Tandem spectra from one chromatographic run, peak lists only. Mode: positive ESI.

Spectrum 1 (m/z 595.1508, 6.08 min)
{"Mz": [149.0263, 150.0320, 160.9628, 193.0514, 301.1688, 305.1898, 410.0256, 430.2828, 450.5045, 490.2196, 542.6660, 556.2479, 568.2793, 577.1324, 578.1402, 579.1367, 580.1403, 582.6611, 592.3079, 593.2722, 593.3706, 593.4358], "abundance": [9.8, 6.5, 6.3, 9.0, 7.7, 5.8, 5.9, 5.5, 6.0, 5.0, 5.1, 5.6, 5.5, 100.0, 41.1, 15.0, 7.7, 5.0, 11.0, 5.5, 5.0, 5.3]}

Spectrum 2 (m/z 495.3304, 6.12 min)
{"Mz": [225.0916, 266.2128, 288.9215, 308.2334, 347.8773, 366.1975, 393.2303, 397.2336, 404.2681, 416.8917, 425.2743, 449.1583, 453.7412, 457.2915, 463.2766, 468.3011, 471.0524, 486.1923, 492.2315, 492.6880, 493.2378, 495.3311], "abundance": [6.7, 9.2, 14.2, 7.2, 7.0, 8.2, 8.0, 9.8, 6.8, 7.7, 8.8, 6.5, 7.2, 8.2, 9.8, 7.0, 8.5, 6.7, 100.0, 7.7, 79.8, 61.7]}

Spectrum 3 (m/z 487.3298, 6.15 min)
{"Mz": [177.0511, 186.1268, 202.8023, 219.0549, 251.1351, 255.0414, 323.2670, 354.0510, 359.2159, 363.9171, 367.8221, 385.4766, 419.2799, 441.4875, 442.1794, 450.0999, 459.5418, 467.6519, 469.2842, 476.2455, 485.7930, 487.3244], "abundance": [27.0, 27.0, 25.9, 25.3, 27.5, 30.3, 38.2, 25.3, 28.7, 28.7, 28.7, 33.7, 29.8, 27.0, 26.4, 29.2, 29.2, 28.7, 26.4, 28.1, 30.9, 100.0]}

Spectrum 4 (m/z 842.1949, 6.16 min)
{"Mz": [193.9855, 286.2443, 371.2070, 375.1024, 383.9505, 394.0872, 401.1541, 490.2734, 599.1337, 619.1478, 702.2060, 746.1965, 747.1998, 748.1872, 749.1920, 782.1639, 806.2139, 806.3099, 807.2147, 808.2141, 809.2055, 842.1938], "abundance": [9.4, 9.6, 10.7, 13.5, 9.2, 17.7, 9.2, 18.4, 13.1, 9.6, 10.0, 61.8, 21.6, 37.3, 13.6, 10.0, 32.7, 9.8, 11.4, 16.1, 11.8, 100.0]}

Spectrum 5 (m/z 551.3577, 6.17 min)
{"Mz": [151.0771, 158.9673, 189.1577, 213.1201, 223.0576, 248.1107, 278.2250, 302.1887, 374.1879, 394.1902, 398.7426, 401.0186, 410.6913, 425.2092, 426.2191, 439.0198, 452.2596, 471.3899, 507.9742, 548.3165, 549.3138, 551.3548], "abundance": [10.0, 7.7, 6.6, 7.7, 8.8, 6.3, 6.7, 7.4, 6.7, 6.7, 7.6, 6.7, 7.7, 6.5, 6.9, 7.0, 6.5, 8.1, 8.1, 19.2, 30.3, 100.0]}

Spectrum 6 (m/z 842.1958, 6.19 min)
{"Mz": [140.1112, 184.0662, 375.1050, 394.0865, 395.0998, 397.0927, 468.7875, 490.2236, 491.2605, 521.0884, 746.1938, 747.1935, 748.1948, 749.1930, 782.1718, 806.2117, 807.2175, 808.2112, 809.2098, 810.2136, 823.3879, 842.1875], "abundance": [7.9, 7.9, 15.4, 16.2, 7.9, 11.2, 9.3, 10.3, 17.5, 8.4, 91.0, 18.1, 40.8, 21.1, 9.3, 55.8, 19.2, 29.7, 14.7, 11.5, 7.8, 100.0]}

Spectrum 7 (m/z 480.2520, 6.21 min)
{"Mz": [138.0888, 270.2556, 283.9053, 300.2437, 341.8723, 346.6756, 392.1613, 393.2457, 429.8326, 434.2435, 436.2396, 452.2588, 458.2873, 476.0782, 477.2502, 477.2849, 478.2384, 478.2679, 480.2495], "abundance": [1.2, 0.5, 0.5, 0.6, 0.6, 0.7, 0.6, 0.5, 0.5, 1.3, 0.6, 0.7, 0.5, 0.5, 0.5, 0.7, 1.5, 3.0, 100.0]}

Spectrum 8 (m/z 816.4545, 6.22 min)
{"Mz": [140.1064, 143.0627, 153.9971, 166.0324, 172.0088, 184.0431, 207.0333, 311.1058, 313.2877, 324.2149, 337.0297, 355.0383, 464.2360, 480.2780, 494.1479, 525.0954, 536.1471, 561.0571, 564.1830, 612.8004, 813.4802, 816.4484], "abundance": [52.1, 27.3, 30.4, 46.0, 39.3, 73.6, 20.9, 26.1, 16.9, 16.6, 31.9, 20.6, 16.9, 23.9, 20.6, 18.1, 17.2, 32.5, 18.4, 17.2, 29.4, 100.0]}

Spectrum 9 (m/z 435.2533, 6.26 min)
{"Mz": [117.0696, 149.0612, 163.0777, 167.0890, 190.0124, 207.1723, 214.0331, 278.2082, 300.0408, 307.6854, 310.2106, 321.0345, 335.0822, 349.6502, 389.1966, 391.2287, 396.7423, 402.2643, 417.7415, 432.2832, 433.2513, 435.2499], "abundance": [5.7, 5.7, 6.2, 11.8, 8.0, 5.9, 7.3, 5.9, 6.1, 6.2, 5.5, 6.4, 6.2, 8.4, 5.9, 7.6, 8.2, 5.9, 6.9, 6.2, 7.2, 100.0]}

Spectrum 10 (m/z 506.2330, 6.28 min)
{"Mz": [141.0669, 143.1067, 161.0588, 166.0078, 231.1426, 249.1490, 259.1194, 320.3253, 328.0927, 350.1302, 361.7145, 381.1935, 389.9112, 392.6979, 415.3250, 421.2195, 435.2376, 501.6699, 503.2757, 504.2464, 504.2925, 506.2293], "abundance": [2.0, 2.0, 2.5, 2.2, 2.0, 2.2, 2.2, 1.9, 2.0, 2.3, 2.5, 3.3, 1.9, 2.0, 2.0, 8.9, 2.8, 1.9, 2.0, 6.9, 2.1, 100.0]}

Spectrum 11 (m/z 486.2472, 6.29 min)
{"Mz": [119.0500, 146.0626, 147.0439, 164.0705, 183.0207, 193.0497, 200.0502, 207.1766, 210.0778, 246.0553, 247.0565, 248.0529, 342.1142, 359.2069, 378.2226, 406.2139, 419.2767, 452.2232, 453.2232, 454.2184, 455.2175, 484.2473], "abundance": [9.0, 13.5, 14.0, 10.9, 14.5, 10.6, 7.2, 7.0, 7.0, 18.1, 8.4, 9.1, 6.8, 11.6, 10.0, 7.5, 26.3, 100.0, 32.0, 56.5, 13.4, 19.1]}

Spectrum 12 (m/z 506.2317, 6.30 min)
{"Mz": [95.0497, 127.0412, 142.0611, 143.0899, 155.0691, 166.0052, 171.0629, 186.1101, 235.0296, 243.1195, 259.1170, 287.1906, 305.2885, 375.1271, 421.2238, 422.2185, 461.2188, 493.3038, 503.7263, 504.2479, 504.2827, 506.2303], "abundance": [1.3, 1.2, 2.5, 1.4, 1.9, 1.3, 1.9, 1.4, 1.2, 1.2, 1.9, 1.3, 1.3, 2.7, 2.2, 1.5, 1.5, 1.4, 1.2, 3.1, 3.0, 100.0]}

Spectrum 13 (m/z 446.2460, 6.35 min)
{"Mz": [109.0622, 136.9751, 167.1014, 189.0914, 206.0077, 211.0649, 249.1642, 264.9672, 292.8525, 354.1022, 366.8559, 366.9322, 386.1788, 394.2878, 400.1253, 405.1681, 420.0782, 436.2337, 443.2939, 444.3390, 444.7195, 446.2427], "abundance": [4.5, 4.2, 4.2, 4.5, 4.4, 4.8, 4.2, 4.5, 4.5, 4.2, 4.2, 4.6, 5.1, 4.4, 5.6, 4.4, 4.9, 4.5, 4.4, 7.8, 5.4, 100.0]}

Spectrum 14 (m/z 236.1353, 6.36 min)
{"Mz": [98.9690, 124.9927, 129.0675, 131.0281, 137.0962, 140.0522, 141.0548, 145.0176, 149.1021, 150.9129, 163.0285, 163.0697, 165.0424, 189.0465, 197.0308, 208.0605, 218.1238, 223.1223, 227.1306, 228.0143, 228.1345, 236.1345], "abundance": [7.2, 10.1, 6.8, 7.4, 8.6, 9.1, 8.4, 21.8, 7.1, 7.2, 12.9, 8.8, 6.6, 7.4, 8.4, 7.5, 16.0, 8.3, 100.0, 6.9, 9.1, 6.8]}

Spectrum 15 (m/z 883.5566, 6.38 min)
{"Mz": [138.0931, 191.1083, 269.1821, 283.1553, 419.2763, 420.2798, 421.2845, 435.0387, 448.2397, 467.9613, 490.2372, 492.2339, 492.2706, 494.2505, 534.2398, 578.1601, 583.0073, 617.0943, 625.3468, 657.0624, 666.9125, 870.8860], "abundance": [8.0, 6.2, 7.1, 7.0, 100.0, 36.4, 10.0, 5.9, 8.6, 5.8, 10.3, 15.0, 9.1, 6.0, 7.0, 5.9, 5.8, 5.9, 5.9, 5.8, 6.3, 7.0]}

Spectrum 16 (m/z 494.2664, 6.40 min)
{"Mz": [110.1060, 132.9922, 145.1060, 165.0939, 176.0409, 191.1430, 199.0929, 235.0145, 247.0460, 255.1809, 267.3310, 271.1051, 284.8856, 288.9334, 321.1236, 391.2916, 451.2216, 464.2653, 482.1405, 491.2697, 492.2634, 494.2650], "abundance": [6.1, 7.5, 6.1, 7.3, 7.9, 7.1, 7.1, 6.2, 7.5, 7.2, 7.3, 7.3, 9.0, 6.2, 7.1, 7.5, 7.1, 6.4, 7.1, 9.2, 44.2, 100.0]}

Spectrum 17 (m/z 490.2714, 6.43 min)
{"Mz": [125.0972, 150.0901, 150.1633, 232.0975, 238.1723, 300.2950, 304.3637, 312.2863, 330.1169, 396.0279, 415.7701, 419.2764, 420.2852, 431.1655, 443.1902, 450.1698, 458.2824, 461.7093, 472.2154, 472.3229, 487.2622, 490.2682], "abundance": [8.1, 8.1, 7.5, 7.3, 7.3, 8.6, 7.7, 10.7, 7.0, 8.0, 7.7, 10.7, 12.1, 7.5, 9.2, 7.8, 8.6, 7.2, 8.4, 10.0, 10.7, 100.0]}

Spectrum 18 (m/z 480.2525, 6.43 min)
{"Mz": [113.0186, 122.0694, 145.0141, 183.0212, 217.1644, 272.9355, 295.1643, 347.1910, 353.1777, 375.1802, 409.2260, 429.2505, 433.3139, 434.2554, 452.2586, 457.2776, 461.2605, 476.3086, 477.2784, 478.2382, 478.3217, 480.2460], "abundance": [11.0, 8.8, 8.8, 12.5, 8.8, 9.4, 9.4, 9.4, 9.9, 8.6, 14.7, 8.6, 9.7, 20.8, 52.9, 11.0, 8.8, 10.1, 23.9, 14.7, 100.0, 87.1]}

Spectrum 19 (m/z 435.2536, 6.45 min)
{"Mz": [137.0565, 138.0928, 162.0549, 166.1228, 233.0627, 275.0734, 297.1656, 299.1377, 313.1677, 323.1227, 330.1749, 333.9786, 339.2868, 355.1964, 368.7792, 395.1852, 397.0822, 405.6889, 411.9894, 414.1692, 433.2542, 435.2509], "abundance": [7.0, 8.2, 8.5, 7.2, 8.8, 7.2, 8.8, 8.0, 7.2, 8.6, 6.9, 7.7, 7.7, 6.9, 7.0, 7.2, 7.5, 7.4, 7.4, 7.2, 22.6, 100.0]}

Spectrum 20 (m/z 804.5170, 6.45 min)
{"Mz": [163.1154, 167.1323, 194.1172, 212.1325, 228.1601, 278.2108, 296.0929, 297.2181, 298.2216, 299.2191, 325.2116, 326.2157, 341.2358, 348.1551, 438.2920, 439.3024, 494.2935, 508.0937, 539.3419, 763.7947, 786.4967, 804.5117], "abundance": [6.6, 8.8, 8.3, 12.7, 32.5, 7.1, 8.2, 54.2, 6.5, 9.6, 36.8, 10.7, 6.5, 8.1, 30.3, 10.2, 6.4, 7.5, 7.6, 8.0, 6.6, 100.0]}

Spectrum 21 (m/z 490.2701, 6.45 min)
{"Mz": [144.0123, 168.0854, 196.0941, 211.1082, 221.0140, 251.1374, 271.1504, 288.9274, 337.2338, 344.9731, 350.2411, 364.8197, 420.2861, 427.2989, 430.7485, 431.2980, 455.2166, 456.3348, 480.7007, 488.2657, 488.3009, 490.2651], "abundance": [8.7, 16.3, 8.7, 8.0, 8.0, 8.7, 11.0, 12.5, 8.1, 8.0, 8.0, 8.7, 8.9, 8.0, 8.7, 8.9, 10.9, 8.3, 9.2, 10.3, 8.1, 100.0]}

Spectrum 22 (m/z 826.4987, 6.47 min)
{"Mz": [285.1103, 289.1652, 404.2371, 448.2418, 460.2816, 466.2497, 704.3840, 705.3794, 707.4376, 708.4354, 740.4132, 764.4883, 765.5001, 782.4675, 783.4691, 808.4830, 826.4940], "abundance": [0.6, 0.6, 0.5, 0.6, 0.5, 0.9, 2.1, 1.0, 4.3, 2.0, 0.5, 1.7, 1.8, 1.0, 0.5, 1.5, 100.0]}

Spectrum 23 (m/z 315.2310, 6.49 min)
{"Mz": [111.1168, 165.1294, 173.0960, 176.1171, 225.0793, 229.2479, 249.2679, 259.2812, 263.1468, 263.2662, 268.9857, 269.1097, 296.1786, 298.1612, 299.2927, 313.2134, 315.2298], "abundance": [4.6, 5.5, 5.4, 6.9, 4.9, 5.8, 5.7, 6.0, 4.9, 4.9, 4.9, 4.7, 6.2, 6.0, 8.4, 36.9, 100.0]}

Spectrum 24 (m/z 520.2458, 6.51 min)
{"Mz": [168.0750, 195.1755, 203.0113, 263.1628, 283.1678, 290.2092, 327.1902, 331.2676, 365.7095, 388.6891, 409.2434, 449.1530, 453.6978, 475.3885, 478.2388, 478.3040, 484.3809, 507.5509, 516.3345, 517.3672, 518.3826, 520.2443], "abundance": [3.4, 3.3, 3.4, 3.5, 3.4, 3.2, 3.7, 3.5, 3.5, 3.5, 3.3, 4.1, 3.5, 4.4, 4.9, 4.2, 3.9, 3.2, 3.4, 12.8, 7.7, 100.0]}

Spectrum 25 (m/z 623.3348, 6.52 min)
{"Mz": [133.1066, 213.0293, 247.1016, 260.2014, 279.1906, 314.1534, 331.1527, 332.1666, 333.1704, 335.1613, 338.2393, 364.1390, 368.1985, 402.6525, 417.2524, 488.2511, 549.4160, 575.3484, 594.3412, 606.2953, 621.3928, 623.3304], "abundance": [8.5, 8.4, 11.4, 8.4, 8.2, 15.7, 10.5, 53.4, 9.4, 8.4, 9.6, 16.6, 8.2, 10.9, 9.4, 8.5, 8.2, 9.1, 8.5, 10.0, 31.1, 100.0]}

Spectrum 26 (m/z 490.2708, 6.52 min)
{"Mz": [54.8918, 252.1569, 262.0116, 277.0072, 291.1862, 312.3230, 324.8489, 357.8525, 372.1225, 379.7691, 383.7308, 391.2039, 412.2316, 419.2729, 436.2817, 437.4604, 446.1765, 481.1325, 483.7417, 488.2528, 488.3248, 490.2645], "abundance": [10.1, 8.8, 10.9, 9.7, 9.1, 10.1, 10.5, 10.1, 10.1, 9.9, 10.9, 8.9, 9.3, 14.8, 8.8, 10.5, 9.3, 10.5, 8.9, 49.4, 13.6, 100.0]}

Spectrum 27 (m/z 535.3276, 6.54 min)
{"Mz": [127.0432, 169.0490, 172.0843, 186.1017, 197.0844, 249.1610, 294.0114, 336.2990, 362.1452, 396.8641, 412.1671, 452.1861, 465.7459, 477.3168, 487.1702, 497.3446, 497.3950, 498.3554, 519.8175, 532.2718, 533.3187, 535.3233], "abundance": [3.1, 3.0, 3.3, 3.4, 2.9, 2.8, 3.1, 3.1, 2.8, 2.9, 3.1, 3.5, 2.8, 2.8, 2.9, 7.3, 3.1, 2.8, 3.4, 3.0, 8.3, 100.0]}

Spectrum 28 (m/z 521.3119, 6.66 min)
{"Mz": [119.0519, 146.0275, 170.0595, 183.0731, 204.1015, 250.1199, 256.9602, 267.1287, 274.0117, 287.0519, 289.1797, 313.1606, 328.6689, 337.2630, 341.2836, 424.6992, 454.8218, 463.0659, 491.2280, 514.8483, 519.3290, 521.3075], "abundance": [5.9, 5.7, 5.7, 9.4, 5.7, 5.4, 6.5, 6.9, 6.2, 5.4, 5.6, 9.6, 5.5, 5.9, 5.9, 5.9, 5.6, 5.4, 6.0, 6.1, 21.9, 100.0]}

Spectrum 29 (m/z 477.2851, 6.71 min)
{"Mz": [94.0724, 145.1033, 170.0960, 199.0926, 199.1150, 214.1258, 224.9063, 253.0553, 265.1681, 265.9593, 277.2195, 300.1678, 308.1492, 350.9678, 427.2415, 442.2892, 449.2209, 460.2530, 462.3557, 474.2346, 475.3026, 477.2838], "abundance": [4.6, 4.6, 5.5, 4.6, 4.6, 4.8, 4.9, 4.8, 4.8, 5.2, 4.7, 5.6, 5.1, 7.3, 4.8, 6.0, 5.0, 6.2, 4.7, 4.7, 24.2, 100.0]}

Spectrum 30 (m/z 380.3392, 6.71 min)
{"Mz": [119.0889, 133.0975, 142.0800, 151.0738, 174.9387, 177.1121, 195.1236, 214.2248, 229.8509, 236.9061, 257.2490, 264.1808, 301.2754, 325.0286, 332.1812, 350.2003, 363.3106, 364.3159, 365.3206, 376.8514, 378.1684, 380.3359], "abundance": [6.2, 6.9, 7.2, 6.5, 8.6, 6.8, 36.8, 6.4, 5.8, 7.4, 6.7, 9.2, 9.6, 8.2, 6.1, 8.2, 100.0, 55.5, 6.1, 6.2, 9.4, 6.7]}

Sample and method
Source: Cyanobacteria
Mass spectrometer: maXis
Preparation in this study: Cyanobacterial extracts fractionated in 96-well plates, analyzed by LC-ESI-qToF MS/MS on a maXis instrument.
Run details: method: LC-ESI-qToF MS/MS, maXis
Data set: Cyanobacteria
